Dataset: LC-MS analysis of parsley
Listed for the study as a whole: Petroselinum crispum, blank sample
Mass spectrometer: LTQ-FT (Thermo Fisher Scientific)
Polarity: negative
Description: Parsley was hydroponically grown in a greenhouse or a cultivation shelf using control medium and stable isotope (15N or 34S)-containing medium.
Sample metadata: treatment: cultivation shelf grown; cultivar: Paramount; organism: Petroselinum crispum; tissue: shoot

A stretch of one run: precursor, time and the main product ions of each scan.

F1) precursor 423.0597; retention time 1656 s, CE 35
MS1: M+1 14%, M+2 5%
# Dominant (above 25% of base peak)
261.0138, 215.0642, 198.9946
# Intermediate (5-25%)
343.2492, 242.8871, 181.1278
# Minor (below 5%)
379.2044, 377.1720, 376.1842, 259.2059, 163.0798, 135.0822, 119.0681

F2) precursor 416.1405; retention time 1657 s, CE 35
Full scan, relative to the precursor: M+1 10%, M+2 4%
# Dominant (above 25% of base peak)
398.1937, 397.1664, 370.1240, 311.1452, 304.1577, 230.0004, 220.7523, 218.1582, 192.2291, 164.1599
# Intermediate (5-25%)
373.2336, 353.1803, 312.0075, 300.2903, 283.8113, 254.0640, 244.8386, 174.1380

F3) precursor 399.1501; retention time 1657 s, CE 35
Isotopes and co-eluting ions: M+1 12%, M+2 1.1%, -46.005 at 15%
# Dominant (above 25% of base peak)
355.2372
# Intermediate (5-25%)
354.2868, 353.2172

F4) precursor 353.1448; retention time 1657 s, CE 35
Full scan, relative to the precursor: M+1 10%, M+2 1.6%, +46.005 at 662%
# Dominant (above 25% of base peak)
221.0634
# Intermediate (5-25%)
222.1430, 160.9951

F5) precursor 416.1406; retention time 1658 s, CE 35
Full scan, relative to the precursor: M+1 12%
# Dominant (above 25% of base peak)
398.3609, 397.1530, 386.1430, 372.2090, 370.3411, 327.2421, 311.8071, 254.0872
# Intermediate (5-25%)
377.1987, 372.8753, 353.1352, 338.4165, 323.2089, 300.2283, 295.9686, 294.1826, 283.1311, 272.0952, 260.1721, 253.2838, 242.1461, 226.1135, 142.9862

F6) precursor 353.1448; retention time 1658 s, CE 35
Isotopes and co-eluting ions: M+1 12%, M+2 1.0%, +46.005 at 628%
# Dominant (above 25% of base peak)
221.0823
# Intermediate (5-25%)
222.1721, 161.0733

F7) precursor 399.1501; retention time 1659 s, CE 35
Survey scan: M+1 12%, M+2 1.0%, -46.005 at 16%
# Dominant (above 25% of base peak)
355.3494, 354.7354
# Intermediate (5-25%)
353.2000

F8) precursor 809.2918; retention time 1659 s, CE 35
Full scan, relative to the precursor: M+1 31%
# Dominant (above 25% of base peak)
792.0407, 779.5754, 773.3397, 766.0269, 748.7643, 722.2808, 455.2901, 445.2610, 398.0585
# Intermediate (5-25%)
790.5004, 778.3904, 679.2725, 671.9932, 646.2828, 615.2623, 572.3021, 507.9542, 427.2626, 366.4239

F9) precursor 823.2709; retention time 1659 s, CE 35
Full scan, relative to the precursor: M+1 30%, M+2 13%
# Dominant (above 25% of base peak)
793.4370
# Intermediate (5-25%)
805.5345, 804.4754, 803.8364, 787.4776, 780.5790, 733.3531, 620.4898, 475.0577, 468.9406, 467.0721, 314.7273, 301.1237
# Minor (below 5%)
779.7809, 732.5875, 499.2181, 345.4127, 288.1671

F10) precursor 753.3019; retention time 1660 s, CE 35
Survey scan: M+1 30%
# Dominant (above 25% of base peak)
735.1584, 733.4280, 539.2670
# Intermediate (5-25%)
621.3140, 530.9902, 529.3209, 509.2296, 306.1677, 289.1256
# Minor (below 5%)
717.4387, 708.7521, 675.3365, 629.4676, 615.5324, 603.3016, 599.1133, 591.5153, 436.7432, 435.2834, 397.2690, 333.3771, 319.2406, 311.0659, 252.7178, 221.1715

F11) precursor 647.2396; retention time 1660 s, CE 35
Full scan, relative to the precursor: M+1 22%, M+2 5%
# Dominant (above 25% of base peak)
630.4405, 596.0690, 561.3409, 533.4529, 354.4073
# Intermediate (5-25%)
615.4975, 604.0941, 602.2400, 470.3345, 440.2038, 409.9868, 368.0599, 306.1546, 249.1883

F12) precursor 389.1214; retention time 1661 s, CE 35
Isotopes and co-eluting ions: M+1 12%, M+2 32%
# Dominant (above 25% of base peak)
353.3058
# Intermediate (5-25%)
363.2017, 359.1944, 226.9877, 197.1140
# Minor (below 5%)
358.1280

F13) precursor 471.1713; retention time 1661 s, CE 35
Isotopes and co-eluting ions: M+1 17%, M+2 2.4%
# Dominant (above 25% of base peak)
354.2808, 353.2097

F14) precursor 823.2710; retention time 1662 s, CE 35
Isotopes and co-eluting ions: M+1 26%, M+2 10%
# Dominant (above 25% of base peak)
805.2957, 804.3099, 800.3413, 793.6140, 779.4217, 711.6485
# Intermediate (5-25%)
790.6141, 780.4226, 736.4186, 691.5505, 688.1169, 661.2056, 526.2929, 436.1582
# Minor (below 5%)
552.1195

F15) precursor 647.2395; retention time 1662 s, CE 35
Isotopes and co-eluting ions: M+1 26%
# Dominant (above 25% of base peak)
604.3458, 472.3922, 463.9102, 353.9147, 353.1115, 293.7219
# Intermediate (5-25%)
615.7874, 570.6368, 561.8925, 542.0264, 516.3926, 486.1146, 446.8141, 327.2966, 305.1004, 283.2884, 250.1778

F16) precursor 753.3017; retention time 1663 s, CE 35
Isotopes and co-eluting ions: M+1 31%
# Dominant (above 25% of base peak)
733.3322
# Intermediate (5-25%)
715.0314, 709.2578, 571.4011, 515.3730, 473.3188, 466.1634, 407.2114, 400.4877, 399.3881, 398.2518
# Minor (below 5%)
735.3223, 733.9662, 663.3968, 621.4080, 619.3264, 607.3768, 547.4473, 405.9997, 307.1965, 305.9476, 281.1855, 212.8562

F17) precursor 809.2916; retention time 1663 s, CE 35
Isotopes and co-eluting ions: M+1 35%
# Dominant (above 25% of base peak)
792.5514, 791.3450, 779.4631, 619.0983, 565.6057
# Intermediate (5-25%)
790.1314, 780.3912, 711.2162, 680.2243, 676.1428, 396.1384

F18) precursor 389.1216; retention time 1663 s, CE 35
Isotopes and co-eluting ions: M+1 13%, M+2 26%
# Dominant (above 25% of base peak)
353.2188
# Intermediate (5-25%)
299.0862, 227.0444
# Minor (below 5%)
358.8814, 353.8448, 269.2440, 166.9364

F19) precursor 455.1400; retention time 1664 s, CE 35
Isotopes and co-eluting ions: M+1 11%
# Dominant (above 25% of base peak)
437.3661, 411.3685, 409.2629, 375.2559, 339.1358
# Intermediate (5-25%)
427.3689, 426.3664, 395.3120, 379.3894, 351.1386, 335.2722, 319.1553, 281.2538, 279.0664, 160.8674
# Minor (below 5%)
410.1296, 407.1444, 391.0329, 371.3421, 369.1274, 337.0661, 175.2114

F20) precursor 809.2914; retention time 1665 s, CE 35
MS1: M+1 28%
# Dominant (above 25% of base peak)
792.4822, 791.3295, 766.2155, 765.6095, 724.6503, 611.9212, 557.0270, 516.2780, 469.0090, 456.1724, 433.0955, 404.2005, 309.9727
# Intermediate (5-25%)
768.5667, 664.0922

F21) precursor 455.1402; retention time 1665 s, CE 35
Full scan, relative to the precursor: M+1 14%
# Dominant (above 25% of base peak)
411.2626, 409.1399, 339.1851
# Intermediate (5-25%)
437.1935, 407.3495, 379.1019, 378.1637, 377.2558, 333.2203, 249.9740
# Minor (below 5%)
423.3912, 421.1465, 392.2133, 351.0648, 334.3562, 322.8323, 275.1984

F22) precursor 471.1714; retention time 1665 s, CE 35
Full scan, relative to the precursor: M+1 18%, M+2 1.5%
# Dominant (above 25% of base peak)
354.2152, 353.2173

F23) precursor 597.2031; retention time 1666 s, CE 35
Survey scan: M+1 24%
# Dominant (above 25% of base peak)
581.9832, 579.1381
# Intermediate (5-25%)
561.2006, 521.1972, 511.2979, 509.3390, 507.0275, 499.2787, 481.3574, 447.3008, 441.1117, 440.0556, 411.2763, 382.2238, 328.1351, 243.1888
# Minor (below 5%)
552.2796, 535.3712, 495.3500, 475.3501

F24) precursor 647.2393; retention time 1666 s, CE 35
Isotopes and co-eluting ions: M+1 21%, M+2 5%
# Dominant (above 25% of base peak)
632.4080, 631.2960, 517.2118, 355.2525, 353.1699, 341.3945, 330.0719, 295.2190, 294.0791, 248.9319
# Intermediate (5-25%)
606.5391, 605.4430, 563.4307, 559.2893, 534.3441, 533.4529, 523.4354, 513.2545, 507.1385, 469.1429, 406.2999, 397.3832, 370.1685, 323.1729, 292.8204, 260.1806, 231.1109, 221.2728, 216.9436

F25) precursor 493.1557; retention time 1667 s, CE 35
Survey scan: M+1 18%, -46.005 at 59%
# Dominant (above 25% of base peak)
475.2353, 397.3279, 373.2073
# Intermediate (5-25%)
474.2386, 473.0952, 457.0832, 445.3847, 407.0982, 403.2595, 360.8365, 357.3913, 339.4048, 331.2513, 328.2900, 325.1707, 197.2338, 191.2448
# Minor (below 5%)
472.4598, 463.1035, 449.3300, 448.3937, 433.2393, 421.2431, 417.0936, 395.2298, 371.1536, 321.0466, 318.2032, 316.2469, 307.1513, 301.1500, 291.2533, 285.1537, 259.0525, 153.1468, 147.0723

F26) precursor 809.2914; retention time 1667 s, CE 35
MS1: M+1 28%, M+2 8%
# Dominant (above 25% of base peak)
793.3918, 792.5692, 781.3019, 725.3892, 663.9770, 472.1246, 445.1389, 435.1527, 410.2703
# Intermediate (5-25%)
491.0903, 487.0501, 429.2681

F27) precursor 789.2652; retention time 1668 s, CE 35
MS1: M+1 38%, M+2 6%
# Dominant (above 25% of base peak)
435.1779
# Intermediate (5-25%)
771.4607, 770.3707, 757.5108, 726.5941, 658.4722, 657.3419, 649.4946, 589.4371, 567.2866, 524.6900, 509.9734
# Minor (below 5%)
752.8844, 745.1002, 703.4351, 698.4714, 674.5034, 623.3524, 609.1468, 597.2774, 539.4222, 522.4740, 431.0967, 413.4313, 390.8918, 363.2366, 341.1386

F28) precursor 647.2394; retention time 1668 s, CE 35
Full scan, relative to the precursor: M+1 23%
# Dominant (above 25% of base peak)
629.1550, 536.3395, 533.6544, 471.2927, 397.2873, 355.3101, 353.1879, 294.9512, 277.1234
# Intermediate (5-25%)
630.7933, 619.2681, 604.9134, 587.3277, 563.0302, 561.7440, 551.3137, 546.4979, 515.7852, 495.3693, 487.1713, 469.3232, 457.3740, 436.1736, 406.0748, 354.3301, 329.2064, 323.1630, 253.0396, 250.1068

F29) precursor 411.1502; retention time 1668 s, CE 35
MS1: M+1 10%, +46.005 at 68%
# Dominant (above 25% of base peak)
369.2850, 351.2017

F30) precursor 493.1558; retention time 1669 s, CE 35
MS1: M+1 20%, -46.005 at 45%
# Dominant (above 25% of base peak)
475.2717, 474.1499, 397.2219
# Intermediate (5-25%)
473.2754, 457.1829, 449.1365, 409.1144, 371.7560, 343.2105, 331.2484, 330.2793, 291.2546, 271.9897, 203.0693
# Minor (below 5%)
462.1502, 431.1322, 421.7347, 419.9923, 400.9845, 393.9863, 378.1443, 373.2006, 369.3258, 362.3788, 341.7957, 306.9862, 306.2067, 293.0838, 271.1595, 269.0179, 253.9913, 248.1658, 242.1917, 239.0578, 220.8765, 154.0179

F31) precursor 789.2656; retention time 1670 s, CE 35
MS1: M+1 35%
# Dominant (above 25% of base peak)
771.4073, 745.4661, 435.2939
# Intermediate (5-25%)
770.5323, 753.6717, 729.6299, 703.5718, 684.2873, 658.1494, 657.3851, 656.2556, 612.5601, 608.7082, 568.3011, 549.3483, 495.2098, 483.3785, 445.2324, 388.1956, 375.0893, 300.2300
# Minor (below 5%)
769.6243, 744.2278, 714.3973, 699.2258, 644.4621, 539.3553, 469.0447, 451.1882, 413.3643

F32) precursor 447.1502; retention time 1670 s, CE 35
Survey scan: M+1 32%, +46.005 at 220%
# Dominant (above 25% of base peak)
429.1788, 293.1134
# Minor (below 5%)
353.2349

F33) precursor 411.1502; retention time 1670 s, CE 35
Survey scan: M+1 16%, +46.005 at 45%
# Dominant (above 25% of base peak)
369.1649, 351.2416
# Minor (below 5%)
207.1435

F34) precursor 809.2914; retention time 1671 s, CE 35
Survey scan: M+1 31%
# Dominant (above 25% of base peak)
796.4376, 791.6405, 697.2521, 681.4024, 671.3166, 625.0036, 619.1255, 570.4405, 514.4883, 501.2496, 499.4467, 457.0445
# Intermediate (5-25%)
792.6319, 406.4763

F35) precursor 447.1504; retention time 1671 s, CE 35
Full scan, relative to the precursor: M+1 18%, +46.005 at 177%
# Dominant (above 25% of base peak)
429.1705, 293.0771
# Minor (below 5%)
353.2681, 233.0984

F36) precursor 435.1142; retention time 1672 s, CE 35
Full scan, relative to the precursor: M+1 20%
# Dominant (above 25% of base peak)
417.2017, 375.2641, 373.3358, 317.1034, 259.1601, 174.9406
# Intermediate (5-25%)
416.1291, 399.4749, 391.1390, 389.8715, 389.0096, 363.3371, 355.2019, 348.2620, 336.9410, 329.3231, 307.9988, 272.0891, 241.1803, 160.8662, 158.9567, 157.0648, 128.9218
# Minor (below 5%)
401.2337, 382.2778, 361.2626, 314.1605, 271.2720, 251.9820, 244.9490, 226.9988, 193.2286, 173.0653, 147.1503, 139.0509, 124.8543

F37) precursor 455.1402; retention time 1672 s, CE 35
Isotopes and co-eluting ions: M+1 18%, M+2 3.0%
# Dominant (above 25% of base peak)
439.2191, 438.2099, 412.1886, 410.1663, 380.2299, 355.8336, 341.2950, 257.9887, 244.0652
# Intermediate (5-25%)
424.3206, 423.4027, 421.1790, 382.3607, 368.3079, 350.0890, 342.0833, 340.1685, 334.1265, 309.1113, 306.2223, 278.9528, 251.1057, 247.2315, 233.9436, 175.1551, 156.9661
# Minor (below 5%)
425.1138, 319.1930, 171.0664

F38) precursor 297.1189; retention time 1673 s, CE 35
# Dominant (above 25% of base peak)
253.2583
# Intermediate (5-25%)
281.2236, 264.9347, 251.1351, 228.2143, 215.0378, 205.2578, 150.8926, 101.1204

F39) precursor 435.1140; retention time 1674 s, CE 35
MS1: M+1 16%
# Dominant (above 25% of base peak)
417.2564, 375.1131, 259.1573, 174.9789
# Intermediate (5-25%)
390.1533, 373.1591, 355.1698, 317.2217, 161.0416, 156.9817
# Minor (below 5%)
418.3440, 399.2832, 391.2384, 389.2736, 336.9733, 329.2512, 306.1553, 231.1139, 201.0755, 193.0181, 172.9647, 128.9771

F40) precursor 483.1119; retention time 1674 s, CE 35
# Dominant (above 25% of base peak)
447.1227, 437.0388, 398.9376
# Intermediate (5-25%)
465.1410, 439.3253, 421.4004, 363.1645, 353.3467
# Minor (below 5%)
464.0136, 455.2904, 454.0049, 438.2641, 409.1406, 392.4649, 377.2752, 373.4021, 364.1060, 327.2469, 320.3685, 160.9706
